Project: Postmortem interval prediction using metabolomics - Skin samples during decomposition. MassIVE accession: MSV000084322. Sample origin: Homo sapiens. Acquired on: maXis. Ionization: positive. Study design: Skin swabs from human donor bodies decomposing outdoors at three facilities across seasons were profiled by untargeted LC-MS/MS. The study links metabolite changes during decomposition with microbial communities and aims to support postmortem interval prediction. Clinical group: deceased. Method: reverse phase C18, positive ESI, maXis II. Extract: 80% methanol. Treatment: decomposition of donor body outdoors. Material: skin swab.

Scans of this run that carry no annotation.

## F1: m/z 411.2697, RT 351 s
mz	Int. (%)
97.0634	7
107.0873	7
145.1037	7
147.1119	7
153.0522	11
169.0506	29
190.0794	7
212.1216	10
237.1563	9
239.1108	8
248.2375	7
249.0480	7
253.1678	7
257.1487	7
295.1062	15
295.1521	40
296.0603	7
296.1613	10
297.1269	7
297.1518	8
297.2309	8
323.1890	7
335.1395	10
367.3729	7
371.1677	13
377.0547	7
392.3209	7
411.2709	100

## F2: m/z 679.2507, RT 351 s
mz	Int. (%)
123.0086	4
189.1101	4
195.0821	4
255.1039	4
335.2108	6
337.1014	55
337.2438	10
338.0987	13
349.1899	4
349.2220	3
351.2162	25
353.1599	3
363.2599	3
365.1343	100
365.2522	5
366.1093	11
366.1384	18
367.0742	4
367.1503	9
367.2276	5
371.1764	4
395.2770	3
397.1914	4
407.2431	3
411.2715	6
677.3178	5
677.3832	8
677.4471	3

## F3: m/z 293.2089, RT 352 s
mz	Int. (%)
79.0541	8
91.0552	7
95.0540	11
97.0650	9
105.0718	10
128.1094	8
133.0988	7
151.1082	7
161.0954	9
177.1137	6
179.1307	8
180.1388	14
189.1159	8
195.1827	8
209.1190	6
217.1936	6
219.1643	7
221.0870	7
223.1145	9
233.0646	7
247.2015	18
259.2107	11
275.1933	14
277.1464	6
277.2213	37
291.1171	9
291.1933	100
293.2064	100

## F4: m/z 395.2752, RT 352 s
mz	Int. (%)
85.0192	20
107.0885	14
109.1059	18
135.1063	14
153.0894	17
173.1190	29
213.1923	14
223.2020	13
231.2080	17
237.1143	16
239.1867	16
251.1197	13
263.1273	15
276.2464	11
298.2285	13
303.2270	18
345.1986	18
349.2396	11
358.2349	12
371.1718	12
375.3178	12
376.2820	11
377.2643	15
377.2884	15
378.3307	14
392.9359	11
393.1566	15
393.2656	100

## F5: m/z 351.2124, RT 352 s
mz	Int. (%)
97.0480	58
106.0296	53
111.0852	50
123.0070	85
149.0638	46
181.0774	93
186.0562	55
187.1357	90
191.1295	57
197.0797	100
201.1277	62
211.1005	56
211.1241	70
215.1322	53
222.0793	67
231.1166	46
259.1972	54
263.1552	54
277.1840	67
289.0061	46
293.1794	54
307.1904	45
321.2613	47
333.1760	46
334.1220	45
335.2049	46
345.2053	46
349.1693	62

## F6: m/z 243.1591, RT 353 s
mz	Int. (%)
85.0667	3
91.0555	5
105.0727	2
109.1035	2
115.0434	1
123.1218	8
133.1031	2
137.0959	3
151.0917	2
151.1069	3
169.1167	3
170.1153	2
183.1756	5
184.1718	2
185.2102	1
187.1334	13
188.1339	5
197.1903	1
217.1293	3
240.9576	1
243.1587	100

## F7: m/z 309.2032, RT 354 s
mz	Int. (%)
91.0529	15
95.0817	10
111.0813	10
137.0423	13
177.1246	20
179.0187	14
179.0374	21
179.0695	95
187.1245	9
193.0081	11
211.1300	13
219.0468	10
233.9785	11
239.1015	12
247.1949	10
253.0993	10
274.1746	10
275.1864	10
283.2395	11
286.0953	11
289.2085	14
291.1895	14
292.1737	11
293.2138	100
307.1614	11
307.2159	39
307.2462	17
309.2002	85

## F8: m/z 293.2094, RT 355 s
mz	Int. (%)
93.0700	2
95.0730	2
97.1037	2
107.0893	3
109.0683	2
109.0887	3
116.0884	2
125.0992	3
135.0768	5
141.1214	2
143.1069	2
149.0714	2
161.1241	3
163.1079	2
163.1513	2
193.1549	2
195.0981	2
195.1284	2
197.1625	3
235.1718	2
237.1905	2
247.0751	2
251.0594	2
274.1961	2
275.2013	5
277.2167	6
291.1836	19
293.2071	100

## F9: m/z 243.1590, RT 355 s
mz	Int. (%)
95.0896	81
109.0662	88
124.1207	75
126.9956	91
165.1630	95
171.0922	100
183.1743	80
189.1526	28
191.1797	83
225.1903	72
227.1311	59
241.2137	17

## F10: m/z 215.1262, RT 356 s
mz	Int. (%)
93.0958	2
95.0878	16
97.0649	8
101.0595	7
103.0410	19
105.0148	9
111.0798	12
123.0653	8
123.0849	9
141.0570	8
141.0913	9
142.0964	11
159.0987	16
179.1447	9
181.1508	10
199.1703	11
215.1293	100

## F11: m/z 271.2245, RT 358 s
mz	Int. (%)
83.0894	6
91.0583	6
97.0813	6
97.0976	5
99.0827	9
121.0738	4
121.1068	7
137.0960	6
137.1361	8
142.9757	6
155.1020	14
165.1259	7
167.1517	6
173.2254	6
206.1911	4
207.2141	5
216.1807	4
217.1328	4
217.1923	10
223.2086	7
225.2251	6
234.1922	8
235.1794	6
235.2070	28
252.1592	4
252.2053	7
269.1906	8
271.2216	100

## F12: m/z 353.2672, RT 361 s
mz	Int. (%)
91.0326	9
109.0995	16
121.0984	12
133.1145	8
141.1298	14
145.1108	13
153.0936	14
161.1309	9
167.0414	8
183.1381	34
185.1622	10
193.1588	11
197.1477	9
243.1960	8
245.2252	9
251.2473	11
263.1357	8
263.2397	11
266.1779	8
276.2366	9
279.1931	9
279.2319	15
280.2326	12
295.2234	12
335.2292	9
351.2164	25
351.2516	11
353.2663	100

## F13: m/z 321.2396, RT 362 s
mz	Int. (%)
81.0661	4
91.0557	4
119.0801	3
121.0953	3
131.0521	3
153.0231	3
165.1287	7
175.1226	3
205.0947	3
206.0869	3
213.0796	4
239.1543	4
245.0910	3
247.1592	3
257.0879	5
261.0721	3
263.2301	6
267.1309	3
277.2143	5
280.0909	3
282.2236	3
285.2247	6
295.1328	3
295.2244	4
301.2181	4
303.1826	4
319.2209	15
321.2383	100

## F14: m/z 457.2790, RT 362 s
mz	Int. (%)
109.1015	64
110.0988	47
111.0830	43
133.1026	47
163.0455	47
189.1194	67
195.0967	46
199.1109	36
203.1834	36
210.0898	39
212.1469	43
223.0492	37
225.1304	53
272.1390	63
282.2479	43
284.2289	41
297.1949	40
303.1612	43
312.1558	36
315.1453	43
410.3153	54
431.3521	50
436.3036	60
455.1872	70
455.2530	98
455.2732	100
455.3145	60
455.3465	54

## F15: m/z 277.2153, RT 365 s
mz	Int. (%)
81.0689	7
91.0542	8
93.0677	25
95.0878	49
97.1033	8
107.0821	9
108.0843	7
109.1005	13
121.0985	7
133.1045	8
137.0938	7
149.0943	7
151.1454	8
161.0991	9
163.1272	11
165.1288	9
179.1022	9
179.1440	18
181.1276	11
207.1465	7
209.1454	9
217.1599	10
221.1516	14
223.1677	8
232.1776	7
233.1288	9
236.1710	9
277.2112	100

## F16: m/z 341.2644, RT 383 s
mz	Int. (%)
105.0332	10
111.1216	4
133.0615	3
137.1291	4
147.1187	2
155.1167	2
163.0755	54
175.0829	4
186.9941	3
191.1083	2
197.1512	3
208.1433	3
239.1006	2
246.1146	3
249.2510	2
263.2149	2
284.1818	2
297.1586	2
302.1449	3
321.1738	5
321.2601	3
324.1673	2
336.9596	2
339.0835	4
339.1110	3
339.1801	3
339.2761	4
341.2628	100

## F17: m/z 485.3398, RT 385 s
mz	Int. (%)
105.0360	4
113.1378	5
127.1160	5
155.1081	4
161.0982	4
167.0879	4
169.1173	4
171.1004	5
173.0844	4
177.1135	6
187.1418	5
189.1055	11
196.1400	4
221.1459	4
228.1338	4
248.0847	4
277.2022	9
295.2183	9
297.2381	9
359.2101	4
365.2285	9
419.2448	4
425.2667	4
437.3748	5
467.3174	7
483.2145	5
483.2589	5
485.3408	100

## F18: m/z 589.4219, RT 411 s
mz	Int. (%)
99.0328	1
125.1315	1
145.0426	1
155.1045	1
179.1411	1
183.1003	1
238.1565	1
253.1606	1
275.1718	1
289.2675	1
295.2249	1
313.2728	1
316.2857	1
335.2667	1
351.2420	1
355.2830	1
387.2617	1
409.3518	5
410.3608	1
427.3430	1
441.3112	1
481.2443	1
531.3763	2
551.3989	1
576.5266	1
587.3437	1
587.4033	5
589.4265	100

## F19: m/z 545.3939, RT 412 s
mz	Int. (%)
99.0290	1
121.0923	1
157.0838	1
172.0364	1
186.0855	1
201.1314	1
227.1232	2
227.1732	1
233.0613	1
245.1326	3
254.1344	1
282.2481	1
337.0910	3
340.2754	1
348.1526	1
354.2762	1
373.2065	2
487.3617	1
488.3837	1
501.3210	1
509.3429	1
509.3607	1
524.3561	2
525.3702	1
528.3734	1
543.3418	3
543.3831	3
545.3995	100

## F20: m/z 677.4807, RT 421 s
mz	Int. (%)
139.1100	1
183.1192	1
195.1007	2
239.1103	1
247.1378	1
295.2264	1
307.1735	1
337.0416	2
337.1042	17
338.0719	1
338.1164	1
347.1722	1
347.2392	1
348.2543	1
353.2568	1
355.2742	2
365.0563	1
365.1350	34
365.2372	1
366.0755	1
366.1357	6
366.2650	1
487.3217	1
661.4837	1
675.3560	1
675.4102	2
675.4576	3
677.4781	100

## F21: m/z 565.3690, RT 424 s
mz	Int. (%)
93.0694	3
133.0855	7
137.0998	4
177.1110	10
183.1327	5
207.0999	3
209.1092	3
223.1219	3
251.1284	8
281.1199	4
311.2398	4
321.2390	4
323.1443	6
323.2160	4
325.1569	3
325.2054	3
329.3009	4
351.1786	4
395.2415	3
410.2196	3
435.2238	4
435.2514	5
449.2366	16
477.2386	4
547.3170	3
547.3532	5
563.3561	10
565.3689	100

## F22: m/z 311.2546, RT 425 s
mz	Int. (%)
85.0906	4
93.0702	3
95.0712	6
95.0886	5
99.0837	4
107.0888	6
111.0678	4
115.0737	4
125.1119	5
145.9621	5
153.1352	4
163.1172	6
167.1380	4
181.0876	4
211.1127	5
219.2063	5
227.1811	3
227.2121	6
239.2447	3
249.1998	4
255.2241	4
265.1650	3
275.2068	4
275.2585	5
277.2166	3
279.2115	4
292.2000	5
311.2534	100

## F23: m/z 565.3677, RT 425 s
mz	Int. (%)
89.0597	3
133.0859	3
138.0330	3
177.1092	4
195.0771	3
209.1146	5
223.1260	3
227.0455	3
230.0411	5
251.1228	7
267.1632	2
283.1215	3
293.1554	3
293.2162	2
295.2200	5
323.1402	20
324.1552	5
337.1624	4
371.2124	4
409.2206	4
435.2198	6
449.2595	15
450.2300	3
450.2527	4
547.3650	5
563.3499	10
563.4274	3
565.3697	100

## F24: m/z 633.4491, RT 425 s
mz	Int. (%)
91.0517	2
125.0816	2
129.0581	2
165.0884	3
171.0533	2
196.0929	2
204.0808	2
207.0817	2
210.1194	2
219.0452	2
243.1167	2
247.0845	2
282.9333	2
290.2093	2
321.2619	3
333.2744	2
337.1052	6
342.2073	2
365.1340	3
433.2878	2
443.3037	2
450.2980	2
600.4202	2
630.4206	2
631.3635	4
631.3818	5
631.4271	10
633.4501	100

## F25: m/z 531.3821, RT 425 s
mz	Int. (%)
128.1572	4
133.0900	5
183.1147	4
203.1361	4
207.1065	4
215.1240	4
227.1572	6
229.1456	3
233.0714	4
233.1043	3
235.0882	3
235.1151	4
251.0643	5
253.0963	7
265.2461	4
275.1425	3
278.2581	5
285.1394	5
315.1800	4
329.1736	5
339.2803	3
340.2579	3
375.2538	4
493.3127	6
528.4369	4
529.3251	10
529.3806	18
531.3812	100

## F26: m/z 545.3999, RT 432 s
mz	Int. (%)
83.0858	2
107.0844	2
209.1561	2
212.0948	2
213.1148	4
223.1303	2
233.0658	2
233.0850	2
251.1165	3
265.0614	3
319.2281	9
320.2107	2
320.2299	2
333.2923	2
337.0475	2
337.0938	4
338.1103	2
339.2760	2
348.1379	2
349.1868	2
359.2073	2
375.2375	3
507.3111	2
507.3947	2
527.3479	3
542.4416	3
543.3745	2
545.3987	100

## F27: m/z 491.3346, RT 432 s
mz	Int. (%)
103.0389	6
159.0755	9
164.1507	6
173.1182	5
209.0806	10
211.0456	11
211.0924	100
230.1062	6
233.1042	9
245.1273	8
265.1661	6
271.2016	5
285.2385	8
303.2434	7
312.1197	6
317.2445	5
319.2364	6
321.1710	6
322.2354	6
423.3322	9
449.2937	6
472.3343	9
475.3289	7
476.3546	9
488.3721	11
489.3175	10
489.3583	21
491.3309	92

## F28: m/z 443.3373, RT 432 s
mz	Int. (%)
130.1288	5
133.1067	5
147.1113	7
159.1194	5
173.1253	8
175.1467	5
191.1753	5
229.1365	5
265.1532	5
265.1885	6
280.2343	6
290.3015	6
313.2682	5
315.1414	5
327.2220	7
339.2836	6
409.3231	5
423.2831	7
423.3230	10
423.3708	10
424.3581	10
425.3122	11
426.2625	5
427.3130	9
441.2792	7
441.3224	18
441.3794	13
443.3335	100

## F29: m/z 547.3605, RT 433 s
mz	Int. (%)
192.0822	1
195.0912	2
229.1382	2
233.0810	2
253.0990	1
263.2393	3
265.0683	2
265.1042	2
286.1473	2
293.2206	1
306.1948	2
308.1339	2
319.2208	15
337.0987	6
339.2571	2
361.2519	1
375.2358	4
375.2617	4
376.2594	2
403.6597	1
421.2266	2
507.2922	2
507.3342	2
527.3474	1
529.3878	2
530.3969	1
545.3976	42
547.3616	100

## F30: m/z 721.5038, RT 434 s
mz	Int. (%)
213.1095	4
270.1418	4
277.2346	4
281.1301	5
295.1476	20
295.2195	4
313.1819	5
337.0887	7
337.1161	5
338.1047	5
365.1109	5
365.1388	13
405.2470	7
449.2901	5
465.2832	7
475.2724	4
479.2399	5
479.2629	4
481.2810	4
549.3400	5
591.3580	6
605.3762	4
606.3716	4
633.3676	5
718.4625	7
719.4062	8
719.4833	19
721.5026	100

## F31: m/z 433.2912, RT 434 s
mz	Int. (%)
91.0544	4
96.0866	4
149.0968	4
167.0665	3
177.1136	5
190.1695	3
199.0462	4
199.1387	3
206.0945	3
237.2078	3
239.1462	7
243.1743	5
286.1327	4
292.1575	4
306.2190	3
317.1987	5
334.2076	4
339.2072	5
348.2963	3
371.3058	3
397.3320	4
413.3900	6
418.2828	4
430.3801	5
431.2527	6
431.3020	3
431.3929	10
433.2853	100

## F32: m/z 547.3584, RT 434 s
mz	Int. (%)
151.1105	2
207.1000	2
218.9305	1
229.1149	3
229.1489	3
249.0999	1
250.1136	2
251.1194	2
265.1061	4
267.1264	3
282.2777	1
285.2376	2
286.2473	1
299.1376	1
319.1709	1
319.2219	9
320.2227	2
337.1044	11
374.2697	1
375.2538	3
381.1822	2
467.3434	1
527.3538	2
527.3993	1
544.3375	2
545.2720	2
545.4019	15
547.3618	100

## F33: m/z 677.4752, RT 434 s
mz	Int. (%)
84.0858	2
107.0933	2
155.1074	2
162.1115	2
189.1151	2
195.1042	6
209.0615	2
220.1294	2
221.1201	2
267.1197	3
289.1198	2
298.2603	2
308.1560	2
319.2177	5
321.2001	2
321.2398	3
337.1006	24
347.1819	2
365.1320	31
366.1355	7
379.2545	2
393.2281	2
631.4193	2
674.5383	2
675.2841	3
675.4234	6
675.4760	4
677.4778	100

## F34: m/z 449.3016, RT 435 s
mz	Int. (%)
90.9742	24
95.0541	27
96.0839	20
103.0784	25
145.1031	23
149.1301	31
187.1496	21
197.1155	29
206.1635	20
207.0092	30
209.1332	21
221.1178	25
236.2755	22
239.1427	32
245.2155	28
279.1671	26
279.1937	22
282.2701	21
285.2832	24
296.2627	22
321.2361	23
335.1334	20
351.2292	21
354.2393	23
355.2939	21
431.3281	30
435.3987	23
447.3184	100

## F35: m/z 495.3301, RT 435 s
mz	Int. (%)
95.0829	3
99.0427	3
103.0403	3
133.0843	3
191.1046	4
253.1774	3
259.0635	3
261.1476	3
277.2073	3
285.2412	3
295.2354	3
297.2089	5
301.0553	3
321.1721	3
338.1074	3
351.2476	3
367.2054	3
377.2444	4
381.2694	4
400.3058	3
429.3381	5
466.3801	4
474.3176	3
477.3640	3
492.7777	3
493.2146	4
493.3297	100
495.3279	35

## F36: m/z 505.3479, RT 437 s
mz	Int. (%)
123.1143	3
155.0998	3
171.0997	4
207.1029	3
213.1563	3
221.0988	4
228.0873	3
233.0758	5
267.1418	4
275.2208	3
279.2285	13
301.2150	4
317.2078	3
337.1575	6
349.1897	3
377.2207	4
377.2616	4
378.1866	3
403.2425	3
463.3087	4
465.3247	3
467.2904	3
489.3571	4
502.2993	3
502.3803	16
503.3555	13
503.3803	14
505.3489	100

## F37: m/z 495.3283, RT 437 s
mz	Int. (%)
149.0541	5
181.1246	5
189.1139	4
211.1054	4
211.1309	5
215.1226	4
221.1377	5
227.1478	4
256.2406	5
272.1672	4
277.2095	6
279.2315	4
283.1743	5
333.2428	5
339.2892	6
365.1955	4
439.0723	5
439.1839	4
447.3447	4
449.3356	4
451.3347	4
457.3188	5
479.3127	4
491.1895	5
492.2442	4
492.3283	8
493.3235	29
495.3261	100

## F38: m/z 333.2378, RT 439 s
mz	Int. (%)
85.0941	12
89.0560	16
105.0341	9
127.1518	4
149.0165	13
149.0569	100
150.0508	26
151.0304	12
151.0894	10
167.1390	14
182.1273	13
187.1041	16
189.1244	17
191.1526	12
195.1349	19
195.1674	11
282.9982	8
309.9051	10
314.2270	4
329.8103	4
330.2849	7
331.2165	39

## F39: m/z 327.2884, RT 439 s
mz	Int. (%)
95.0888	8
97.1021	11
123.1072	6
125.0890	7
139.1510	16
147.1181	8
151.1343	6
155.1455	7
161.1469	7
165.1254	8
173.0704	8
175.1527	13
179.1440	9
183.1250	6
195.1817	7
197.1559	9
209.1837	6
213.1900	9
225.0928	6
279.2428	10
291.2633	19
292.2580	9
307.2885	7
309.2809	7
310.2997	8
325.1966	100
325.2669	20
327.2933	31

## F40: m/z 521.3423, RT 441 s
mz	Int. (%)
95.0076	5
95.0905	5
111.1152	6
153.0926	6
159.1026	6
164.0946	6
179.1124	6
191.1465	8
207.0571	5
207.0854	7
209.0709	6
211.0322	6
218.1242	5
229.1416	7
244.1864	6
263.1432	5
277.1097	6
302.2260	6
308.2412	7
327.1675	5
327.2111	5
375.2156	6
406.4176	5
409.2614	6
487.3522	7
505.2704	6
519.3560	32
521.3464	100

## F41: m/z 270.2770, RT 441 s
mz	Int. (%)
97.0820	2
105.0310	5
109.0989	6
121.0964	4
126.0366	5
189.1291	4
233.2203	4
236.1532	4
251.1511	4
254.2538	4
270.2799	100

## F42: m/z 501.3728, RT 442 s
mz	Int. (%)
89.0589	5
125.0805	6
125.1016	6
167.1455	7
168.1389	6
189.1190	11
197.1290	6
219.2149	6
227.0617	8
227.1274	13
228.1279	9
244.0946	5
245.1371	75
246.1403	8
259.1510	7
261.1102	8
311.2562	17
317.1992	7
341.1881	6
367.3031	7
372.2516	7
409.3345	5
443.3069	6
481.3554	28
482.3548	16
483.3349	5
499.3412	14
501.3778	100

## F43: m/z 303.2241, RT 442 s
mz	Int. (%)
89.0228	11
119.0892	6
145.0517	11
145.0877	7
155.1089	7
209.1546	6
275.1198	9
285.2176	5
303.2268	100

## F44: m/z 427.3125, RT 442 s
mz	Int. (%)
97.1037	51
115.0834	65
121.1049	55
141.0886	44
157.0643	50
187.0789	62
197.1289	44
201.1082	64
203.1352	48
211.1441	46
235.2433	52
238.2236	65
241.1500	45
243.1674	98
247.2430	52
271.2315	62
276.2096	44
279.2154	46
309.1836	55
315.2152	44
327.2371	44
345.1901	44
387.3165	44
390.3548	59
409.3364	47
425.2233	61
425.2853	100
425.3294	88

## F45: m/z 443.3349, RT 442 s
mz	Int. (%)
109.0920	4
111.0769	5
133.0889	6
137.0964	4
143.1095	6
165.0753	5
189.1084	7
195.1072	5
205.1241	4
215.1251	6
217.1385	5
223.2092	5
227.1386	5
233.0764	12
275.2724	5
285.1928	6
328.2528	4
328.2885	5
341.2783	5
345.1425	6
393.3196	4
409.3232	7
415.3495	4
425.3351	6
427.3453	12
441.2609	6
441.3024	15
443.3299	100

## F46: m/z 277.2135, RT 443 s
mz	Int. (%)
95.0708	10
95.0887	18
113.1152	6
127.0459	5
149.1413	5
159.1161	7
174.0151	5
181.1024	7
191.0736	7
194.1195	6
218.1095	10
233.1342	4
236.1918	7
259.1583	9
263.2478	6
275.2070	4
277.2119	100

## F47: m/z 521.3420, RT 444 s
mz	Int. (%)
95.0502	4
109.1039	6
113.0997	4
119.0906	5
176.1152	4
193.1246	7
205.1151	4
210.1459	5
211.0978	8
217.1340	4
241.1439	4
252.1700	4
271.0879	5
275.1946	9
293.1465	4
293.2026	5
317.2285	4
331.1695	4
379.2420	4
411.2270	4
477.2827	5
478.3535	4
497.3201	4
505.3671	7
518.3610	4
519.3427	12
519.3934	6
521.3428	100

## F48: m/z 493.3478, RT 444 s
mz	Int. (%)
139.1130	40
154.0966	51
155.0688	42
177.1189	57
191.1128	71
197.1575	46
213.1452	49
221.1072	75
235.1325	54
249.2218	46
251.1186	41
251.2391	59
271.1733	45
277.2184	61
283.1816	43
286.2802	50
293.2043	85
295.1796	43
295.2323	96
303.2342	85
304.2236	45
334.2371	44
365.2548	54
466.3728	46
475.3649	54
491.2026	49
491.3203	100
491.3810	70

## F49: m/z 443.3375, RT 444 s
mz	Int. (%)
111.1180	8
129.0576	7
139.0723	8
155.0741	8
165.0611	7
171.1091	9
175.1357	9
179.0693	9
209.1213	7
215.1273	8
217.1859	7
219.2192	8
245.1269	9
259.0361	7
265.2615	9
284.1769	7
335.2847	7
341.2791	13
343.1494	7
399.3211	10
425.2977	16
425.3342	8
425.3788	11
427.3167	7
441.1703	11
441.1959	18
441.3186	49
443.3318	100

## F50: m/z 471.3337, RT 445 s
mz	Int. (%)
95.0879	10
111.0769	10
118.0720	7
125.0561	11
125.0982	7
151.1024	7
155.1054	7
157.1232	7
189.1031	7
197.1174	7
198.1300	7
203.1186	11
237.2181	7
245.0146	8
265.2502	7
283.1973	7
311.2418	8
317.2072	7
339.3029	9
431.3041	8
451.3432	12
453.3558	14
455.3206	14
468.3064	9
469.2180	9
469.3251	20
469.3684	17
471.3355	100

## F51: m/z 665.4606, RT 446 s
mz	Int. (%)
195.0993	48
196.1121	9
207.1008	38
207.1406	9
221.1149	23
251.1214	39
267.1236	33
291.1644	11
297.0917	12
297.1203	15
319.2260	24
321.2443	12
337.1032	20
339.2883	12
349.1244	9
365.1269	24
367.1650	12
367.2129	11
368.2125	11
479.3038	9
645.4112	11
647.3613	10
662.3958	16
662.4810	13
662.5240	9
663.3378	14
663.4529	100
665.4525	49
